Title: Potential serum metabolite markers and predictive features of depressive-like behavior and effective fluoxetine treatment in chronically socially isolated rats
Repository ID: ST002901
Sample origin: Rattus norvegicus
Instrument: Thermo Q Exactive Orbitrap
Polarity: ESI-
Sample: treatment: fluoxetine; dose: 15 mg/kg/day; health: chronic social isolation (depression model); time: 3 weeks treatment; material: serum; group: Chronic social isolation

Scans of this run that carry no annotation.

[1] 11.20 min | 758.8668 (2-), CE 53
#mz,Int.
1132.7855,433
1064.8157,1010
996.8187,1140
928.8391,1328
860.8495,1070
792.8627,1026
724.8751,1048
656.8879,825
588.8988,988
520.9037,765
452.9243,1023
384.9356,930
316.9481,768
248.9604,1437
180.9745,1100
112.9871,10000

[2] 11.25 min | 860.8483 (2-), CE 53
#mz,Int.
1336.7594,669
1268.7601,884
1200.7773,706
1132.7938,1175
1064.8234,954
996.8259,1079
928.8388,1078
860.8473,1910
792.8629,3228
724.8747,10000
656.8862,4983
588.8986,9526
520.9101,2181
452.9230,2458
384.9341,978
316.9478,1283
248.9603,1920
180.9738,2683

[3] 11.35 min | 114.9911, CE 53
#mz,Int.
99.9240,3337
91.9731,10000
57.7335,2505
52.7274,2493
51.9316,2356
50.6341,2269

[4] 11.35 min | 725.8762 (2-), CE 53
#mz,Int.
1358.8716,359
725.8766,399
657.8859,677
589.9028,3181
588.8975,783
521.9161,881
520.9119,635
453.9251,1552
452.9216,1333
384.9336,359
316.9482,423
275.1042,333
248.9611,400
208.2301,293
188.7240,321
113.9904,1210
112.9872,10000
100.9229,338

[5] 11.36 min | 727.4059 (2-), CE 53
#mz,Int.
959.8064,1252
823.1913,1121
590.9048,3218
454.9260,1390
380.1869,1177
186.0388,1288
140.7971,1261
128.7670,1238
118.0526,2529
114.9916,1433
112.9871,10000
104.9734,1085

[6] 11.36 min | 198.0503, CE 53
#mz,Int.
130.0636,1266
112.0532,211
91.9767,359
88.0411,10000

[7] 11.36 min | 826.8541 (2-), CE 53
#mz,Int.
1336.7756,2849
1268.7692,4822
1200.7937,6528
1132.7992,8052
1064.8190,7964
996.8185,6230
928.8430,7856
860.8484,5737
792.8647,7246
724.8750,4436
656.8879,3772
588.8964,4978
520.9127,3752
452.9218,3914
384.9348,4521
316.9488,6011
248.9606,10000
180.9738,5952

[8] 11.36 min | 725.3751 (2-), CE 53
#mz,Int.
928.8362,213
792.8628,203
656.8860,855
588.8986,3474
520.9103,1752
452.9229,2864
384.9353,695
316.9485,925
248.9598,582
180.9739,588
112.9871,10000

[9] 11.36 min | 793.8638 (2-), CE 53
#mz,Int.
1454.3954,870
1133.8129,807
793.8723,884
725.8779,1235
725.0942,616
657.8913,4607
656.8802,836
589.9046,2791
588.8967,1210
521.9118,2969
520.9117,1937
452.9232,876
384.9371,691
316.9470,1118
248.9598,916
180.9742,932
113.9897,1515
112.9871,10000

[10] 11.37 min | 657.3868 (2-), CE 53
#mz,Int.
588.8983,1000
520.9103,4058
452.9234,1818
384.9357,2881
316.9475,699
248.9602,534
180.9739,403
112.9871,10000
91.9749,204

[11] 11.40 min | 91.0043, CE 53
#mz,Int.
69.9654,9663
67.1861,10000
51.8988,8956

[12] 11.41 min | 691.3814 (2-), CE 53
#mz,Int.
928.8328,587
860.8501,741
792.8594,798
695.9822,532
664.8970,484
656.8793,1329
588.8951,851
520.9119,779
452.9269,969
384.9380,637
316.9481,1411
248.9601,1423
180.9743,974
169.1903,488
166.6878,483
130.0638,784
127.7569,514
112.9871,10000

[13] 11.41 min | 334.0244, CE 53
#mz,Int.
198.0505,1451
130.0639,1049
112.9872,852
88.0411,10000

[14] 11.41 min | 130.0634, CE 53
#mz,Int.
91.9737,310
88.0409,10000

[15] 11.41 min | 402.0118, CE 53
#mz,Int.
334.0255,885
266.0370,575
198.0503,1039
180.9745,473
156.0291,308
130.0634,1768
112.9870,1487
88.0410,10000

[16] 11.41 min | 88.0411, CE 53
#mz,Int.
88.0411,10000
64.2519,118

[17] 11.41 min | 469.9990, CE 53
#mz,Int.
402.0115,1025
334.0256,1522
248.9616,1541
217.0983,223
198.0504,485
156.0289,450
130.0635,1881
112.9870,2642
112.0529,411
91.9762,253
88.0410,10000

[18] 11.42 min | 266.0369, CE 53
#mz,Int.
198.0500,1247
130.0635,1603
91.9746,1293
90.9448,323
88.0410,10000

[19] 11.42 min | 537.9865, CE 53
#mz,Int.
469.9997,668
402.0107,2161
334.0245,667
316.9478,2502
248.9605,693
198.0504,405
180.9735,246
130.0634,1749
112.9870,4688
112.0527,256
106.9758,257
91.9786,238
91.9735,728
88.0411,10000
63.0675,212

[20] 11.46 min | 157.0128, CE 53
#mz,Int.
130.8294,221
125.9031,210
89.0251,10000

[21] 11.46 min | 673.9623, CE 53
#mz,Int.
611.0665,599
537.9907,1714
510.8704,709
452.9220,753
407.9755,499
402.0123,867
384.9348,667
316.9483,1746
198.0504,673
191.0082,488
130.0636,1355
112.9871,6631
88.0411,10000
64.8975,410

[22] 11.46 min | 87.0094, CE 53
#mz,Int.
87.0094,10000
78.8048,1227
77.1627,1367
76.0324,1344
75.8321,1373
65.9545,1255
59.1243,1339
55.6815,1231
50.8920,1136

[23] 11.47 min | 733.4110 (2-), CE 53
#mz,Int.
1344.2773,4629
1166.2943,4143
1131.3546,4324
615.6732,3767
429.1990,4719
248.9579,3918
205.3159,3760
127.7547,3191
125.0629,2964
112.9870,10000

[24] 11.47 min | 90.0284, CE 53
#mz,Int.
90.0284,10000
80.7935,515
73.4895,505
63.8837,427
58.7536,446
56.3998,405

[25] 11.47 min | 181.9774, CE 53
#mz,Int.
163.0950,2372
105.0832,2394
95.7058,2317
91.9748,10000
68.1691,2208
60.1800,2455
55.4674,2109
54.8679,1914
52.8626,2401

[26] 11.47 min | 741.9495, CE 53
#mz,Int.
605.9745,1869
437.9760,1183
368.3972,1211
198.0516,1042
130.0632,1721
112.9872,7993
88.0410,10000
67.0835,943
57.9365,837

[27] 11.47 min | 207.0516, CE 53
#mz,Int.
192.5489,10000
172.8384,8970
118.8146,9917
92.4717,9980
91.9744,9199
75.0169,7983
69.2560,9087

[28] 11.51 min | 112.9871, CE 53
#mz,Int.
91.9759,3936
84.9913,10000
81.0891,3132
63.0545,2256

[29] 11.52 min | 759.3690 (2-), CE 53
#mz,Int.
1345.4608,275
1132.8011,323
1064.8118,482
997.8253,322
996.8273,1113
928.8392,1052
860.8508,1113
792.8655,912
724.8709,1023
656.8871,804
588.8958,826
520.9112,783
452.9211,884
384.9354,688
316.9469,941
248.9612,1606
180.9738,1614
112.9871,10000

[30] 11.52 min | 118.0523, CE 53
#mz,Int.
118.0525,2747
91.9726,1390
74.0249,10000
72.0092,5503

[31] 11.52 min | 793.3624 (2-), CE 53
#mz,Int.
1200.7861,320
1132.7946,320
1064.8167,508
996.8201,502
928.8419,685
860.8514,656
724.8731,1455
656.8857,4790
588.8986,2891
520.9105,4556
452.9233,1489
384.9359,1290
316.9479,850
248.9602,1100
180.9741,1038
112.9871,10000

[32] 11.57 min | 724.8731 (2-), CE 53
#mz,Int.
724.8732,440
656.8879,723
588.8982,3831
520.9103,1768
452.9230,2761
384.9355,580
316.9476,746
248.9603,450
180.9739,571
112.9871,10000

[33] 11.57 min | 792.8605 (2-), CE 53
#mz,Int.
1132.7960,256
1064.8149,457
996.8202,525
928.8365,397
860.8447,534
792.8602,1021
724.8745,1755
656.8865,5615
588.8983,3020
520.9105,4973
452.9225,1213
384.9345,1139
316.9480,755
248.9601,958
180.9741,1003
112.9871,10000

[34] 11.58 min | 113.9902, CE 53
#mz,Int.
91.9747,10000
66.9738,4771
54.0502,3596
50.6566,3513

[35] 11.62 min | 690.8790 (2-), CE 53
#mz,Int.
935.8596,599
860.8372,740
817.8828,657
792.8629,1584
724.8744,994
656.8809,997
588.8954,1405
565.2928,573
520.9109,899
452.9232,1553
405.7323,535
384.9342,1152
316.9479,1218
307.0186,543
248.9595,1198
180.9741,966
112.9871,10000
99.1120,552

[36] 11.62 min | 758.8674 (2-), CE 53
#mz,Int.
1200.7533,282
1132.7823,315
1064.8064,901
996.8247,1022
928.8333,1166
860.8535,1137
792.8608,1586
724.8690,1032
656.8867,1110
588.8972,1019
520.9098,810
452.9231,1012
440.6936,265
384.9348,1153
316.9485,1155
248.9610,1445
180.9739,1331
112.9870,10000

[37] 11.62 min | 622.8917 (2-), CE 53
#mz,Int.
624.4200,6328
613.8260,6333
269.9732,6309
260.6785,6289
245.7449,5625
239.8971,6357
232.8322,5762
161.4697,6021
131.4557,5669
121.9419,5601
115.6443,5933
112.9866,6064
102.1963,5078
91.9736,10000

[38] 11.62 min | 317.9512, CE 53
#mz,Int.
243.0213,2242
113.9902,4775
112.9870,6265
91.9755,10000

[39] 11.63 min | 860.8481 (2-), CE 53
#mz,Int.
1336.7617,595
1268.7712,1206
1200.7931,894
1132.7924,1245
1064.8044,1013
996.8333,1194
928.8398,973
860.8509,1754
792.8607,3184
724.8739,10000
656.8859,4597
588.8983,9219
520.9089,2325
452.9238,2263
384.9349,1068
316.9468,1422
248.9605,2271
180.9741,2434

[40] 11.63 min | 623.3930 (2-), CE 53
#mz,Int.
1157.7571,8457
490.1303,6943
438.5569,6567
411.8887,6582
385.8314,6172
100.1086,6953
91.9753,10000

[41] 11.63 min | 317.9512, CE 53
#mz,Int.
220.0374,3184
211.6896,3130
139.5219,3301
129.8201,3137
112.9874,4570
101.3222,3079
91.9756,10000
90.6059,2703
77.3635,3347
59.0939,2605
54.4868,3115

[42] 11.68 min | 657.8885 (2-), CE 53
#mz,Int.
603.2055,533
589.9050,709
539.2486,540
521.9140,4329
520.9087,947
453.9265,1339
452.9193,566
385.9398,1680
384.9356,1241
357.5169,547
288.1904,596
168.0298,679
142.2062,466
114.8294,482
113.9901,2686
112.9871,10000
97.4455,450
91.9746,795

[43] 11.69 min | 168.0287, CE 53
#mz,Int.
168.0289,10000
158.0514,371
145.1577,405
142.1846,411
142.1308,362
140.0346,577
100.9601,340
100.0413,7446
98.0259,503
76.9318,304
75.8733,342
72.0092,432
50.9903,306

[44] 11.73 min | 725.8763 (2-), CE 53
#mz,Int.
657.8889,829
589.8962,2700
588.8955,1204
546.4052,586
521.9125,1331
453.9283,1489
452.9221,1437
358.6755,565
319.6304,696
255.6981,529
236.0164,784
174.7229,606
168.0288,2341
113.9903,2185
112.9871,10000
100.0416,1024

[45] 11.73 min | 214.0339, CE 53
#mz,Int.
168.0289,5698
146.0472,10000
128.0367,4902
102.0570,8433
100.0414,1775
91.9741,1821

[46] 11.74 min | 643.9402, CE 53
#mz,Int.
595.7146,374
575.9482,488
507.9634,1727
439.9785,544
411.7057,369
371.9887,470
354.8318,356
284.7819,341
236.0156,4692
168.0288,10000
140.0343,406
100.0414,7388
90.9214,406
67.0938,285

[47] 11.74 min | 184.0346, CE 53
#mz,Int.
135.9086,225
116.0480,1132
92.0512,208
86.0407,208
74.0999,226
74.0249,10000
55.0299,425

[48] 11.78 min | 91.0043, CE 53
#mz,Int.
75.6844,10000
57.0795,7623

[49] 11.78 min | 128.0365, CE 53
#mz,Int.
128.0370,10000
125.0921,4180
57.5510,3960
53.7624,3655

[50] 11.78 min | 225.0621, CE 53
#mz,Int.
205.4153,6470
89.0253,10000
74.5783,4973
67.8832,4983
54.7703,5044
52.9229,4973

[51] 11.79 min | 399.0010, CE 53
#mz,Int.
332.1357,1974
331.0116,2629
127.0524,10000
112.9871,8066
91.9777,2018
91.9730,3389
83.0545,1598

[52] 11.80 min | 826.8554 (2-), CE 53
#mz,Int.
1601.0026,4666
1200.7776,9497
1132.8000,6860
1098.0392,5435
1064.8199,6753
996.8179,7593
873.9116,4512
860.8536,7725
792.8660,8140
520.9116,6123
452.9241,4417
316.9488,5063
256.3866,2961
248.9602,10000
200.0330,2957
181.0778,2986
180.9745,5771
160.8813,2917

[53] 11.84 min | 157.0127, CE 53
#mz,Int.
116.0523,246
89.0252,10000
50.6396,231

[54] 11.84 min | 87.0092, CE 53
#mz,Int.
87.0094,10000
71.5515,1625
61.2866,1470
60.1166,1573
57.7860,1527
54.8891,1532

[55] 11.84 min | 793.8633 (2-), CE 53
#mz,Int.
771.5052,2104
657.8933,3894
588.9038,2438
521.9151,2196
520.9065,2073
430.7367,1838
288.6072,1727
287.4722,1487
270.7466,1385
266.8926,1466
245.6081,1848
210.1379,1361
208.5784,1331
169.4480,1199
166.9821,1333
114.2596,1203
113.9901,2417
112.9870,10000

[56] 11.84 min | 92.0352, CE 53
#mz,Int.
92.0352,10000
51.8955,1086

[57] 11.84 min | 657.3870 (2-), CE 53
#mz,Int.
588.8989,1001
520.9101,3167
452.9238,1555
384.9359,2378
316.9482,487
248.9608,320
180.9742,312
112.9871,10000

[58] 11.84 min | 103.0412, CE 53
#mz,Int.
103.0412,8521
73.0296,7446
59.0138,10000
57.0344,6011

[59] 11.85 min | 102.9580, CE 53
#mz,Int.
73.0297,6260
59.0138,10000
57.0344,7105

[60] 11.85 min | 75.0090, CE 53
#mz,Int.
75.0090,10000
64.9314,804
64.1356,862
53.7149,718
53.5222,771
53.4696,711
51.2412,622

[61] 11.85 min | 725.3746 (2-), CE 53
#mz,Int.
860.8417,239
656.8838,772
588.8986,4062
520.9129,1597
452.9225,3044
384.9351,873
316.9480,902
248.9609,431
180.9740,566
112.9871,10000

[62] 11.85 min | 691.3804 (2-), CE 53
#mz,Int.
1126.7703,2642
1089.3647,2173
618.3339,2015
520.9178,2224
217.5302,1760
116.8557,2008
112.9869,10000
99.5756,1671

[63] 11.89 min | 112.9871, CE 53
#mz,Int.
110.6758,2715
110.4243,3083
108.8933,2766
107.5621,3408
95.2360,3196
84.9913,10000
84.5516,2693
75.6749,2598
75.5529,2418
69.3444,2769
66.5274,2266
51.0082,2192

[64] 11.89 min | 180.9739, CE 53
#mz,Int.
167.5235,726
128.5486,587
113.1782,663
112.9871,10000
101.5032,611
86.9749,626
75.6284,611
71.6101,558
70.9854,631
63.5786,552
56.3894,552
56.3785,594

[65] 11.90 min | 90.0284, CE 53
#mz,Int.
90.0285,10000
63.3969,420
60.9660,471
58.1119,429
56.2808,455
53.5974,423

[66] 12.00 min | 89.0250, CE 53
#mz,Int.
89.0251,10000
87.0094,168
71.0139,327

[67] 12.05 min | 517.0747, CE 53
#mz,Int.
471.0661,786
377.1718,691
304.9420,677
281.0355,964
179.9825,720
167.0450,615
150.8509,620
145.0630,10000
140.0320,622
127.0527,2135
91.9743,1874
84.0459,926

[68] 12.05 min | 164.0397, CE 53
#mz,Int.
164.0399,5278
149.9704,1083
106.1339,1107
100.0415,7080
79.9579,6177
76.9706,4458
72.0092,1564
66.9654,1098
63.9624,10000
60.9752,3896

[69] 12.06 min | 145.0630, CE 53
#mz,Int.
134.4580,4946
129.0583,10000
106.5873,5044
101.8298,4724
86.6833,5430
71.4164,4839
70.5838,5308
69.7827,5142

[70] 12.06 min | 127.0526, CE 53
#mz,Int.
110.0463,6494
107.9658,4846
91.9741,10000
87.1304,5132

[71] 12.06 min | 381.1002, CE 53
#mz,Int.
314.1154,6113
275.3163,3418
248.2109,3369
234.0877,3394
232.7650,3386
182.0029,3735
146.0665,6069
145.0630,10000
132.1431,3311
65.8892,3081
61.0299,2510

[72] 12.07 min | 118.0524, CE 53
#mz,Int.
118.0525,2668
74.0250,10000
72.0093,4468
63.9477,683
59.8908,619

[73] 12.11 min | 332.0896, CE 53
#mz,Int.
215.0710,4387
206.1680,4341
145.0636,10000
127.0526,6772
119.0769,4270
90.0587,3774

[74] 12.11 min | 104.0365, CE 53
#mz,Int.
104.0365,5483
99.1209,253
74.0249,10000
72.0092,6099
